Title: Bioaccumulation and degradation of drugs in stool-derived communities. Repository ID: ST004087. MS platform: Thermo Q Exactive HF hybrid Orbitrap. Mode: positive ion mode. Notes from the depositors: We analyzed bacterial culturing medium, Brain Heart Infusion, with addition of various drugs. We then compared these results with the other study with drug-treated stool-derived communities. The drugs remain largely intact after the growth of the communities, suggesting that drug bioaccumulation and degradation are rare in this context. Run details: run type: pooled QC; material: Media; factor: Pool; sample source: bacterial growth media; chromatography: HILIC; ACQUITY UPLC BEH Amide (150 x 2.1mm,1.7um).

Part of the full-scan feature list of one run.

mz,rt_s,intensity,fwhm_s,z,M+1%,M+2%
258.1870,177,6.9e5,3,-,-,-
232.1656,177,4.3e5,3,-,-,-
263.0874,178,1.9e6,3,-,-,-
112.0872,178,8.9e5,4,-,-,-
438.7361,178,8.2e5,3,-,-,-
371.6630,178,7.3e5,2,-,-,-
146.1290,178,5.0e5,2,-,-,-
85.0764,178,4.8e5,2,-,-,-
734.8716,178,4.7e5,2,-,-,-
490.2145,178,3.6e6,2,1,23,-
372.2243,178,2.6e6,2,-,-,-
138.1366,178,2.4e6,2,-,-,-
577.2463,178,2.3e6,2,-,-,-
293.2184,178,1.9e6,2,-,-,-
313.1869,178,1.5e6,2,-,-,-
101.1076,178,1.1e6,2,-,-,-
147.6141,178,1.1e6,2,-,-,-
92.1313,178,8.5e5,2,-,-,-
102.0917,178,8.0e5,2,-,-,-
131.0836,178,7.3e5,2,-,-,-
241.1295,178,7.2e5,3,-,-,-
301.1872,178,7.2e5,3,-,-,-
113.0712,178,7.1e5,3,-,-,-
611.3043,178,6.6e5,3,-,-,-
398.2399,178,4.5e5,3,-,-,-
115.0868,179,5.1e6,3,-,-,-
430.2413,179,3.9e6,2,-,-,-
257.2336,179,3.8e6,3,-,-,-
396.2368,179,3.5e6,2,2,35,-
247.6579,179,2.9e6,3,-,-,-
494.3089,179,2.4e6,3,1,38,-
317.1933,179,2.0e6,3,-,-,-
669.3515,179,1.2e6,3,2,75,-
360.2240,179,1.1e6,5,-,-,-
112.0759,179,1.0e6,2,-,-,-
390.2350,179,8.2e5,3,-,-,-
432.2440,179,8.0e5,6,-,-,-
191.0663,179,7.8e5,2,-,-,-
329.1932,179,7.4e5,3,-,-,-
220.0927,179,6.9e5,2,-,-,-
445.2516,179,5.3e5,2,-,-,-
289.1871,179,3.4e6,2,-,-,-
213.0982,179,2.6e6,4,-,-,-
70.0657,179,1.6e6,4,-,-,-
533.2754,179,1.2e6,2,-,-,-
477.7510,179,1.0e6,2,2,66,-
231.6227,179,8.8e5,3,-,-,-
411.2169,179,7.1e5,2,-,-,-
219.1471,179,7.0e5,2,-,-,-
425.2625,179,5.1e5,2,-,-,-
80.0499,179,5.1e5,5,-,-,-
99.0920,179,4.8e5,3,-,-,-
213.1347,179,4.5e5,3,-,-,-
417.2445,179,4.1e5,2,-,-,-
277.6562,179,3.9e5,5,-,-,-
443.2615,179,3.8e5,3,-,-,-
467.2904,179,3.5e5,2,-,-,-
391.1460,179,2.6e6,2,-,-,-
257.1244,179,2.5e6,4,-,-,-
391.2011,179,2.2e6,2,1,23,-
285.1194,179,1.6e6,3,-,-,-
222.6557,179,1.4e6,5,-,-,-
260.0532,179,1.2e6,2,-,-,-
347.2040,179,1.0e6,2,-,-,-
558.3248,179,1.0e6,2,-,-,-
517.2737,179,7.5e5,4,-,-,-
64.0327,179,7.4e5,3,-,-,-
298.1819,179,6.5e5,2,-,-,-
402.2342,179,6.1e5,2,-,-,-
475.2878,179,6.1e5,4,-,-,-
311.8630,179,4.9e5,2,-,-,-
331.1978,179,4.1e5,3,-,-,-
64.0884,179,3.8e5,2,-,-,-
321.1405,180,3.7e6,2,1,14,-
319.1976,180,2.5e6,3,-,-,-
416.2980,180,1.4e6,4,-,-,-
522.7643,180,1.4e6,3,2,63,-
416.2258,180,1.3e6,2,-,-,-
657.3286,180,1.1e6,3,2,90,-
447.2565,180,8.1e5,4,-,-,-
695.3415,180,7.2e5,2,-,-,-
249.0717,180,7.1e5,3,-,-,-
534.2524,180,6.8e5,2,-,-,-
287.1481,180,6.7e5,1,-,-,-
267.1564,180,6.5e5,2,-,-,-
225.6449,180,6.4e5,3,-,-,-
493.1783,180,6.2e5,3,-,-,-
439.5897,180,5.4e5,2,-,-,-
406.1576,180,5.0e5,3,-,-,-
367.8690,180,4.5e5,3,-,-,-
318.1773,180,4.1e5,2,-,-,-
258.1746,180,4.0e5,2,-,-,-
347.1928,180,3.5e6,3,1,11,-
266.1787,180,2.6e6,2,2,29,-
318.1298,180,1.6e6,3,-,-,-
388.2920,180,1.6e6,5,-,-,-
219.1340,180,1.5e6,2,-,-,-
375.1989,180,1.5e6,3,-,-,-
473.2721,180,1.3e6,3,-,-,-
221.0767,180,1.1e6,3,-,-,-
578.7961,180,1.1e6,3,2,57,-
489.2666,180,9.9e5,3,-,-,-
314.1461,180,9.6e5,3,-,-,-
523.7526,180,9.6e5,3,2,62,-
376.1461,180,5.3e5,3,-,-,-
405.7451,180,4.8e5,2,2,35,-
340.1977,180,4.6e5,4,-,-,-
549.2470,180,4.5e5,3,-,-,-
344.7217,180,4.2e5,5,-,-,-
474.2554,180,3.9e5,2,-,-,-
588.2930,180,3.6e5,2,2,80,-
208.6527,181,3.2e6,3,2,22,-
333.1883,181,2.1e6,3,-,-,-
251.1665,181,2.0e6,3,-,-,-
319.1614,181,1.8e6,3,-,-,-
194.6496,181,1.7e6,3,2,21,-
294.1481,181,1.4e6,3,-,-,-
244.1715,181,1.0e6,2,-,-,-
662.3175,181,9.1e5,2,2,127,-
230.1682,181,8.6e5,3,-,-,-
226.0823,181,8.0e5,2,-,-,-
349.2072,181,6.4e5,3,-,-,-
322.1544,181,5.8e5,2,-,-,-
323.2002,181,5.1e5,2,-,-,-
287.2444,181,4.8e5,3,-,-,-
445.3136,181,4.6e5,4,-,-,-
291.1741,181,4.5e5,3,-,-,-
459.3292,181,4.3e5,3,-,-,-
211.6418,181,4.2e5,3,-,-,-
406.2185,181,3.7e5,3,-,-,-
265.6869,181,3.6e5,2,-,-,-
548.2931,181,3.6e5,2,-,-,-
327.6823,181,5.0e6,2,2,35,-
270.1197,181,2.7e6,3,-,-,-
649.8198,181,1.9e6,3,2,59,-
338.5129,181,1.8e6,2,3,50,-
467.7411,181,1.4e6,2,2,52,-
215.6479,181,1.0e6,3,-,-,-
346.2087,181,9.6e5,5,-,-,-
163.1078,181,9.2e5,3,-,-,-
654.3574,181,8.4e5,2,1,30,-
409.7346,181,7.2e5,3,2,44,-
374.2149,181,7.1e5,3,-,-,-
429.2456,181,6.3e5,3,-,-,-
233.1245,181,6.2e5,5,-,-,-
405.2098,181,5.9e5,3,-,-,-
349.2170,181,5.4e5,2,-,-,-
418.2047,181,5.1e5,4,-,-,-
434.2384,181,4.8e5,2,-,-,-
256.6447,181,4.0e5,4,-,-,-
377.1305,181,4.4e6,2,1,14,-
387.7126,181,2.2e6,2,2,42,-
361.1829,181,1.6e6,3,1,12,-
277.1507,181,1.2e6,2,-,-,-
205.1184,181,1.2e6,3,-,-,-
377.2033,181,1.0e6,3,-,-,-
360.1988,181,8.5e5,4,-,-,-
332.1929,181,8.1e5,4,-,-,-
473.3451,181,7.1e5,3,1,34,-
237.1759,181,7.1e5,2,-,-,-
244.1240,181,6.2e5,2,-,-,-
287.6728,181,6.2e5,2,-,-,-
315.6877,181,6.1e5,3,-,-,-
287.1771,181,5.7e5,3,-,-,-
279.6773,181,5.6e5,3,-,-,-
363.1990,181,5.3e5,3,-,-,-
525.3152,181,5.0e5,3,-,-,-
803.3787,181,4.5e5,3,-,-,-
287.6809,181,4.3e5,3,-,-,-
459.2560,181,4.3e5,3,-,-,-
369.7347,181,3.9e5,2,-,-,-
408.2089,181,3.9e5,4,-,-,-
487.2418,181,3.8e5,2,-,-,-
373.6819,181,3.7e5,4,-,-,-
448.2393,181,3.6e5,3,-,-,-
397.2559,182,4.7e6,3,1,18,-
591.2939,182,3.7e6,3,2,67,-
199.1316,182,1.7e6,3,2,16,-
271.1038,182,1.3e6,3,-,-,-
404.2271,182,1.3e6,3,2,37,-
551.2311,182,1.2e6,2,1,22,-
380.2030,182,1.1e6,3,-,-,-
376.2192,182,1.0e6,4,-,-,-
526.7727,182,8.4e5,3,2,64,-
618.3095,182,5.6e5,3,-,-,-
278.6819,182,4.0e5,2,-,-,-
289.1619,182,3.3e6,3,1,13,24
290.1459,182,3.0e6,2,-,-,-
518.2654,182,2.4e6,3,2,48,-
201.6449,182,1.4e6,3,2,22,-
335.1926,182,1.4e6,2,1,14,-
325.1475,182,1.4e6,2,2,35,-
374.2763,182,1.3e6,3,1,20,-
252.1627,182,8.8e5,3,2,27,-
402.2825,182,7.9e5,3,-,-,-
414.2170,182,7.8e5,4,2,46,-
213.2074,182,7.6e5,4,-,-,-
432.2203,182,7.6e5,3,-,-,-
383.2403,182,7.4e5,5,-,-,-
273.1735,182,7.3e5,3,-,-,-
